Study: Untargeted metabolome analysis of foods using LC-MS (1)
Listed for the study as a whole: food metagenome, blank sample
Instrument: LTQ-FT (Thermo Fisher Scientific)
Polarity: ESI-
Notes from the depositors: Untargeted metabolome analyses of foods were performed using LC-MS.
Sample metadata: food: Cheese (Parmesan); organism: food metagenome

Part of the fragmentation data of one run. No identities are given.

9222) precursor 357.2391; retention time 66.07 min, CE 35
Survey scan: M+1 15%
130.0200 100, 199.0725 8, 208.1216 37, 226.1532 96, 243.2469 13, 297.2610 7, 313.2686 19, 339.3565 14

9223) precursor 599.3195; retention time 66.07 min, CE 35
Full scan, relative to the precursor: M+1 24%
222.9973 5, 241.0125 33, 283.3027 100, 315.1570 36, 316.1766 4, 419.3110 53, 420.3734 9

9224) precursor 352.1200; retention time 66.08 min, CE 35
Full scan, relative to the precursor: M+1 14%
308.2038 100, 315.3643 4

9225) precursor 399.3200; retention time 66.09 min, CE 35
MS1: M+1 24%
145.0963 100, 331.3214 6, 353.3087 4, 355.3488 5, 363.1683 11, 364.1214 69, 365.3586 6, 381.2726 25

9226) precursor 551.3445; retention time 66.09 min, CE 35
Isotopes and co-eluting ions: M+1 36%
183.0268 5, 209.1055 13, 227.2075 18, 280.2305 13, 281.3463 4, 324.2372 100, 325.2643 15, 394.4384 11, 410.3945 5, 445.3431 4, 455.2036 6, 463.2079 4, 504.9805 5, 507.4616 24, 515.3018 16, 533.3028 9

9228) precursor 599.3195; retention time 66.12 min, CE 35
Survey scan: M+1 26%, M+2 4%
241.1067 30, 283.3007 100, 315.0901 33, 419.2593 40

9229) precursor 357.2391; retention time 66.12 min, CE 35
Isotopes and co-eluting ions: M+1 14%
129.9872 96, 199.2564 7, 208.1187 36, 226.1567 100, 243.2496 15, 297.1718 6, 313.2975 20, 339.3580 15

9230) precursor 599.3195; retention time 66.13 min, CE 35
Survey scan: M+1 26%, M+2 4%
223.0775 4, 241.0623 35, 283.3109 100, 284.3026 18, 315.0460 37, 419.2532 44, 420.3787 5

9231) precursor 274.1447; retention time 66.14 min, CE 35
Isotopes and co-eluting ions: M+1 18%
140.0493 10, 157.9883 5, 214.1080 8, 230.1745 100

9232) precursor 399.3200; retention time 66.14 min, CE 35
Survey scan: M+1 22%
144.9856 100, 146.0923 5, 355.0800 5, 363.1582 6, 364.1723 77, 381.2289 9

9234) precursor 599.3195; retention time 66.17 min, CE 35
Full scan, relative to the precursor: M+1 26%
241.0671 23, 283.2747 100, 315.1093 34, 419.3763 37

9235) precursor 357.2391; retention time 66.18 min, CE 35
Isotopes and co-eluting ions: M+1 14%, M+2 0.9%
129.9747 92, 199.2553 8, 208.1703 40, 226.0649 100, 243.2846 12, 297.1453 5, 313.3126 19, 339.3369 11

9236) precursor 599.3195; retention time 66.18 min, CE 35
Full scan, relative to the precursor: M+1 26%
241.0104 35, 283.3106 100, 284.3463 18, 315.0942 41, 419.3176 58, 420.4283 7

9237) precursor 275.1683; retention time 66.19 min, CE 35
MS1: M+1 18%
231.1892 7, 257.1490 100

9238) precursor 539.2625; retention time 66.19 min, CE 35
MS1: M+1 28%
241.0525 9, 377.3538 83, 419.3452 31, 443.2755 5, 501.1118 5, 503.1609 10, 521.2924 100

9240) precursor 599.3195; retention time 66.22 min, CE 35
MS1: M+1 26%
241.1184 38, 283.2806 100, 315.1590 38, 419.3665 46

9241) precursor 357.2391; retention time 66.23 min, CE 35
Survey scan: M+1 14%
129.9757 100, 131.0688 14, 199.2213 6, 208.1221 26, 209.1866 7, 226.0997 89, 227.0677 21, 243.1564 14, 313.2970 18, 314.2847 8, 339.2950 5, 340.3616 5

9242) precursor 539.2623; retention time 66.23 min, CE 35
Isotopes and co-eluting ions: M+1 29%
377.3566 82, 419.3270 26, 443.2067 4, 501.1154 4, 503.1947 14, 520.8731 18, 521.5009 100

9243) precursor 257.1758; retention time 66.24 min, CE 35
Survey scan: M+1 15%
127.0310 4, 139.1023 10, 141.1697 6, 177.1680 13, 179.1324 12, 197.1087 8, 211.1647 4, 213.1598 28, 220.9861 11, 239.1221 100, 241.2115 22

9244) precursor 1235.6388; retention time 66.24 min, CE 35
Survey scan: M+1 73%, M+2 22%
489.2535 7, 501.2785 5, 528.4855 4, 733.5802 12, 859.6595 22, 860.5211 16, 867.8436 4, 903.2137 5, 1026.4806 24, 1050.5144 4, 1070.5160 33, 1173.5519 17, 1191.6982 7, 1199.8101 12, 1213.3484 6, 1213.9706 5, 1216.9962 19, 1217.7065 100

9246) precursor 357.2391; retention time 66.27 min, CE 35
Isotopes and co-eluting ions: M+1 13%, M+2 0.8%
129.9847 100, 131.0150 12, 199.2303 8, 208.1841 41, 209.1724 11, 226.0860 90, 227.0848 26, 243.2520 9, 244.2850 6, 313.3466 20, 314.3106 6, 340.3858 7

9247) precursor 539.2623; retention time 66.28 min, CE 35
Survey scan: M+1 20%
377.3621 82, 419.4358 23, 451.3608 4, 493.3119 5, 503.2581 12, 521.3281 100

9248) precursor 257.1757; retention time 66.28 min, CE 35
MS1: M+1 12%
127.1151 5, 139.0954 7, 141.1067 4, 177.1688 10, 179.0825 7, 195.1509 13, 197.1102 6, 211.1556 4, 213.2067 34, 220.9956 10, 239.2210 100, 241.2142 17

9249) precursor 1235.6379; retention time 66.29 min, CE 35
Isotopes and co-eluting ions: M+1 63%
374.2882 6, 733.4178 5, 859.4755 15, 860.4857 24, 988.5211 8, 1026.5262 20, 1050.5930 8, 1070.5090 19, 1173.8572 9, 1217.6992 100

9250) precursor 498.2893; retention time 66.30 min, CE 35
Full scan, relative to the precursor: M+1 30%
333.0980 4, 372.1055 6, 372.8379 7, 375.8873 4, 396.3248 5, 413.2835 7, 415.4281 5, 417.3202 4, 426.3494 6, 433.3545 8, 442.2260 5, 452.3488 10, 453.8075 11, 460.2599 11, 462.1763 100, 463.2366 9, 479.9988 10, 480.6579 8

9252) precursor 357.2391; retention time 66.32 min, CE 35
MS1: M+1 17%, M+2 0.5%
130.0355 100, 131.0559 13, 208.0759 30, 209.2355 11, 226.0969 100, 227.2041 33, 243.2372 15, 298.0693 4, 314.3676 10, 340.2550 12

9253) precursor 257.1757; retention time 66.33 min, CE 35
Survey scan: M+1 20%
139.0274 10, 177.1788 8, 179.0220 6, 195.1002 8, 197.0646 5, 211.2316 4, 213.2281 35, 221.0656 10, 239.1427 100, 241.0968 22

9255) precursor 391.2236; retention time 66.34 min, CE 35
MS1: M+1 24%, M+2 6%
129.9486 72, 242.1599 35, 243.2258 5, 260.1466 100, 289.0649 5, 329.2067 37, 331.2202 9, 345.1100 4, 345.9778 4, 347.2909 19, 348.8883 6, 355.1545 15, 373.1931 29

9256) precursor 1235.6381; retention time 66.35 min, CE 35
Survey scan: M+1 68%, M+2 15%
427.1325 14, 471.3782 13, 615.4502 9, 677.4598 12, 698.9988 12, 733.3695 9, 804.6106 22, 841.8370 18, 858.8524 8, 859.4785 49, 860.5966 44, 991.9910 7, 1026.7466 22, 1070.4072 37, 1173.5759 20, 1190.5966 7, 1213.5909 23, 1217.5520 100

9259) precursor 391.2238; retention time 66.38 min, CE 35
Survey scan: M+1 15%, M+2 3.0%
130.0410 64, 165.1104 4, 216.2252 12, 242.1531 58, 243.1704 13, 260.1538 100, 288.9803 4, 311.2679 5, 329.4019 26, 345.1255 11, 347.3136 4, 355.2550 11, 356.0391 8, 373.2607 19
